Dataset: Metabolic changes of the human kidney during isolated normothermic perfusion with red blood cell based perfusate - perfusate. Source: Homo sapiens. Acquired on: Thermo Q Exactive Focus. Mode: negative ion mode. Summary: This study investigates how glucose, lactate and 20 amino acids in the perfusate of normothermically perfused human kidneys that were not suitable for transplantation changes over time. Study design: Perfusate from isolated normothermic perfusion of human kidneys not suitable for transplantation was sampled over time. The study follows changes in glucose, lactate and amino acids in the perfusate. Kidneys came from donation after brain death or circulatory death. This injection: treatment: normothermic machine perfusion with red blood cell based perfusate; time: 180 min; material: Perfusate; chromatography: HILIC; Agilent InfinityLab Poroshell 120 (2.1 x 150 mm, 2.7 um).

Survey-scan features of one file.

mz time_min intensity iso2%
433.141 1.02 4.7e4 -
371.056 1.03 3.7e4 -
162.982 1.05 5.4e4 -
178.963 1.05 3.0e4 -
136.863 1.06 7.8e4 -
125.900 1.07 2.9e4 -
217.878 1.07 2.9e4 -
321.210 1.09 1.6e5 -
337.205 1.09 5.2e4 -
197.020 1.09 3.8e4 -
349.242 1.09 2.9e4 -
151.040 1.09 2.3e5 -
222.077 1.09 3.2e4 -
315.974 1.09 3.1e4 -
96.986 1.11 6.9e4 -
279.164 1.12 6.1e4 -
350.125 1.12 5.4e4 -
365.073 1.12 4.9e4 -
206.929 1.12 3.5e4 -
353.200 1.13 1.2e5 -
188.986 1.13 8.3e4 -
397.227 1.14 5.1e4 -
183.005 1.14 5.6e4 -
134.865 1.15 2.2e5 -
96.986 1.15 7.5e4 -
190.859 1.15 3.6e4 -
279.127 1.16 4.0e4 -
172.991 1.16 1.0e5 -
250.145 1.16 9.1e4 -
182.009 1.16 8.0e4 -
315.136 1.17 3.1e4 -
172.025 1.18 7.8e4 -
146.908 1.20 5.2e4 -
369.174 1.20 5.1e4 -
159.869 1.20 4.0e4 -
157.872 1.21 1.7e5 -
179.918 1.21 7.5e4 -
178.880 1.21 6.9e4 -
181.917 1.21 4.1e4 -
281.143 1.21 3.8e4 -
180.879 1.21 3.4e4 -
176.984 1.23 1.2e5 -
91.022 1.23 1.0e5 -
696.314 1.23 6.7e4 -
368.082 1.23 4.0e4 -
238.579 1.23 6.5e4 -
355.194 1.23 3.8e4 -
259.936 1.23 3.0e4 -
238.078 1.25 2.5e5 -
341.179 1.26 8.1e4 -
388.155 1.26 4.0e4 -
357.068 1.27 8.2e4 -
194.082 1.29 1.3e5 -
327.164 1.30 7.3e4 -
239.024 1.30 5.9e4 -
137.036 1.30 3.2e4 -
452.073 1.31 5.7e4 -
283.086 1.31 3.5e4 -
92.034 1.31 4.9e4 -
120.035 1.32 7.6e4 -
259.028 1.32 1.9e5 -
300.081 1.32 4.1e4 -
361.044 1.32 3.5e4 -
238.961 1.32 3.0e4 -
344.037 1.33 3.6e4 -
207.103 1.33 3.0e4 -
141.011 1.34 2.2e5 -
239.159 1.34 2.9e4 -
375.079 1.35 3.1e4 -
182.009 1.36 5.1e4 -
528.071 1.36 3.1e4 -
213.124 1.36 5.5e4 -
153.103 1.37 8.1e4 -
181.992 1.39 4.4e4 -
445.200 1.39 3.5e4 -
137.072 1.41 7.0e4 -
695.311 1.41 1.7e5 -
126.905 1.41 1.1e5 -
179.919 1.41 5.5e4 -
364.003 1.41 2.9e4 -
111.000 1.41 2.9e4 -
396.348 1.42 2.6e5 -
329.248 1.42 2.5e5 -
226.061 1.42 2.3e5 -
233.155 1.42 1.6e5 -
371.120 1.42 9.0e4 -
433.085 1.42 6.1e4 -
172.025 1.42 5.4e4 -
415.146 1.42 5.3e4 -
118.005 1.42 4.7e4 -
159.869 1.42 4.1e4 -
163.062 1.42 3.5e4 -
223.083 1.42 3.3e4 -
166.015 1.42 3.3e4 -
152.939 1.42 3.1e4 -
211.046 1.42 1.3e5 -
267.054 1.42 1.0e5 -
96.986 1.42 8.8e4 -
452.073 1.42 6.4e4 -
164.091 1.42 6.4e4 -
232.059 1.42 5.1e4 -
341.073 1.42 4.9e4 -
130.957 1.42 4.7e4 -
248.080 1.42 3.9e4 -
139.017 1.43 3.9e4 -
143.008 1.44 7.7e4 -
121.944 1.44 3.1e4 -
119.947 1.44 1.1e5 -
281.126 1.44 8.8e4 -
450.093 1.44 7.2e4 -
507.122 1.44 5.9e4 -
389.290 1.45 2.6e5 -
417.322 1.45 1.4e5 -
285.065 1.45 1.1e5 -
257.939 1.45 1.0e5 -
391.073 1.45 8.3e4 -
319.152 1.45 8.2e4 -
211.134 1.45 7.7e4 -
433.103 1.45 7.7e4 -
328.257 1.45 7.4e4 -
445.139 1.45 6.2e4 -
243.053 1.45 6.2e4 -
116.072 1.45 5.7e4 -
367.358 1.45 5.1e4 -
304.035 1.45 4.8e4 -
179.056 1.45 4.8e4 -
198.954 1.45 4.4e4 -
353.342 1.45 4.2e4 -
265.181 1.45 4.1e4 -
523.294 1.45 4.0e4 -
153.992 1.45 3.8e4 -
363.251 1.45 2.3e5 -
381.173 1.45 1.2e5 -
359.083 1.45 9.5e4 -
225.032 1.45 7.0e4 -
325.238 1.45 5.7e4 -
439.379 1.45 5.4e4 -
345.032 1.45 5.4e4 -
180.879 1.45 4.2e4 -
179.071 1.45 3.8e4 -
163.840 1.45 3.4e4 -
449.043 1.46 1.0e5 -
463.095 1.46 6.3e4 -
181.992 1.46 6.2e4 -
226.025 1.46 4.6e4 -
581.140 1.46 4.2e4 -
339.000 1.46 4.2e4 -
423.384 1.46 3.8e4 -
372.066 1.46 2.5e5 -
316.074 1.46 1.8e5 -
357.013 1.46 1.6e5 -
521.083 1.46 1.3e5 -
169.834 1.46 1.3e5 -
167.837 1.46 1.3e5 -
257.096 1.46 1.3e5 -
100.934 1.46 1.1e5 -
431.033 1.46 1.1e5 -
397.368 1.46 1.1e5 -
196.903 1.46 1.1e5 -
146.025 1.46 9.7e4 -
337.311 1.46 9.1e4 -
365.343 1.46 9.0e4 -
172.991 1.46 8.4e4 -
125.061 1.46 7.5e4 -
258.920 1.46 6.2e4 -
330.919 1.46 6.1e4 -
362.006 1.46 6.0e4 -
395.390 1.46 5.5e4 -
378.053 1.46 5.5e4 -
339.326 1.46 5.4e4 -
287.044 1.46 5.2e4 -
357.104 1.46 4.6e4 -
563.504 1.47 2.5e5 -
329.269 1.47 2.5e5 89
565.520 1.47 2.4e5 -
151.040 1.47 2.4e5 -
375.221 1.47 1.9e5 -
246.075 1.47 1.8e5 -
521.315 1.47 1.7e5 -
318.228 1.47 1.5e5 -
242.056 1.47 1.5e5 -
297.280 1.47 1.4e5 -
367.213 1.47 1.3e5 -
454.052 1.47 1.3e5 -
495.300 1.47 1.2e5 -
317.225 1.47 1.0e5 -
226.066 1.47 9.8e4 -
324.052 1.47 9.4e4 -
389.093 1.47 9.1e4 -
119.061 1.47 8.9e4 -
383.190 1.47 8.8e4 -
365.231 1.47 8.2e4 -
598.130 1.47 8.2e4 -
567.535 1.47 8.0e4 -
188.986 1.47 7.9e4 -
523.331 1.47 7.7e4 -
524.112 1.47 7.0e4 -
433.066 1.47 6.8e4 -
185.996 1.47 6.7e4 -
672.147 1.47 5.8e4 -
